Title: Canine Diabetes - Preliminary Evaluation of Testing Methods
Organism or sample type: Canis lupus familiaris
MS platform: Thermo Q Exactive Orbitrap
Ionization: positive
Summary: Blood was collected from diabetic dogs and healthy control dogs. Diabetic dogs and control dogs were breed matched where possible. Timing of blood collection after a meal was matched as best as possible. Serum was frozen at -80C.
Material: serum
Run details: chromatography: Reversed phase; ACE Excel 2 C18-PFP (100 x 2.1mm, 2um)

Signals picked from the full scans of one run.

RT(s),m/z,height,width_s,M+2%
83,188.0345,4.6e5,3,-
83,249.9825,1.9e5,3,-
83,234.0101,5.6e5,3,-
83,229.1176,2.8e5,3,-
83,100.0392,2.6e5,71,-
83,98.5120,2.0e5,6,-
84,139.9631,4.0e5,296,-
84,143.9585,1.7e5,75,-
84,171.5336,1.3e6,3,-
84,212.1023,5.9e5,3,-
84,209.0553,3.4e5,3,-
84,170.5144,1.9e5,3,-
84,136.0616,9.0e5,3,-
84,186.9560,2.0e5,62,-
85,174.0384,4.9e5,3,-
85,208.0939,2.9e5,2,-
85,162.5281,2.2e5,3,-
85,128.0705,6.9e5,5,-
85,176.0551,1.9e5,3,-
85,176.1278,3.7e5,7,-
87,107.0702,2.3e5,3,-
87,124.0968,2.0e5,3,-
87,129.0519,8.8e5,2,-
87,202.1070,3.4e5,8,-
88,92.5223,2.1e5,49,-
89,137.0266,2.5e5,3,-
89,159.0761,2.4e5,3,-
89,157.9736,2.3e5,63,-
90,148.0183,1.9e5,58,-
90,111.0391,3.2e5,6,-
90,100.0328,4.0e5,51,-
90,108.5363,3.2e5,5,-
90,112.0869,2.6e5,3,-
91,162.0071,3.5e5,56,-
91,358.0551,5.3e5,4,-
91,374.0264,1.7e5,3,-
91,429.6242,3.6e5,2,-
91,143.0580,3.4e5,3,-
91,413.1628,2.5e5,5,-
91,391.1815,2.4e5,4,-
91,171.0397,2.5e5,4,-
91,81.0445,1.8e5,3,-
92,293.0762,5.7e5,3,-
92,569.1805,5.4e5,3,-
92,348.0691,5.4e5,3,-
92,320.1079,2.6e5,4,-
92,302.0972,2.3e5,4,-
92,186.0470,2.2e5,3,-
92,176.9716,2.1e5,56,-
92,517.1884,8.5e5,3,5
92,97.0284,3.5e5,46,-
93,217.1291,6.6e5,3,-
93,141.0658,1.1e6,3,-
93,138.0550,1.7e5,4,-
94,154.0609,3.4e5,3,-
94,259.1283,2.7e5,4,-
94,116.5283,1.7e5,4,-
94,158.1174,3.2e5,4,-
95,174.1122,2.0e5,5,-
95,86.0964,1.8e5,3,-
96,90.9766,1.7e5,56,-
96,88.0757,3.4e5,57,-
97,111.0916,2.7e5,3,-
97,131.0338,2.2e5,4,-
98,269.1238,1.7e5,3,-
99,83.0216,1.7e5,37,-
99,118.0498,3.2e5,4,-
99,155.0812,4.8e5,3,-
100,260.0871,2.2e5,3,-
100,158.1288,2.0e5,3,-
101,103.0501,2.5e5,43,-
102,150.0581,8.0e5,5,5
102,172.0399,2.9e5,4,-
102,120.0654,3.4e5,4,-
102,184.0577,2.8e5,4,-
102,130.0337,3.1e5,3,-
104,153.5464,4.7e5,3,-
104,226.1279,3.8e5,3,-
104,145.0492,3.0e5,7,-
104,144.5411,2.3e5,3,-
105,231.0833,8.0e5,3,-
105,258.1078,2.4e5,4,-
105,148.0965,7.4e5,3,-
105,208.0633,8.4e5,4,-
106,253.1208,1.8e5,3,-
106,84.0443,5.4e5,4,-
106,190.0818,3.6e5,4,-
106,214.0017,3.4e5,4,-
106,230.0451,2.7e5,3,-
106,132.0309,2.6e5,4,-
106,135.0356,2.2e5,4,-
106,189.0866,1.9e5,4,-
106,259.0918,1.0e6,2,15
106,143.5390,7.2e5,3,-
106,229.9741,5.4e5,3,6
106,123.0259,5.0e5,4,-
106,109.0285,4.8e5,4,-
106,111.5311,4.7e5,4,-
106,188.1278,4.6e5,4,-
106,100.0231,4.4e5,4,-
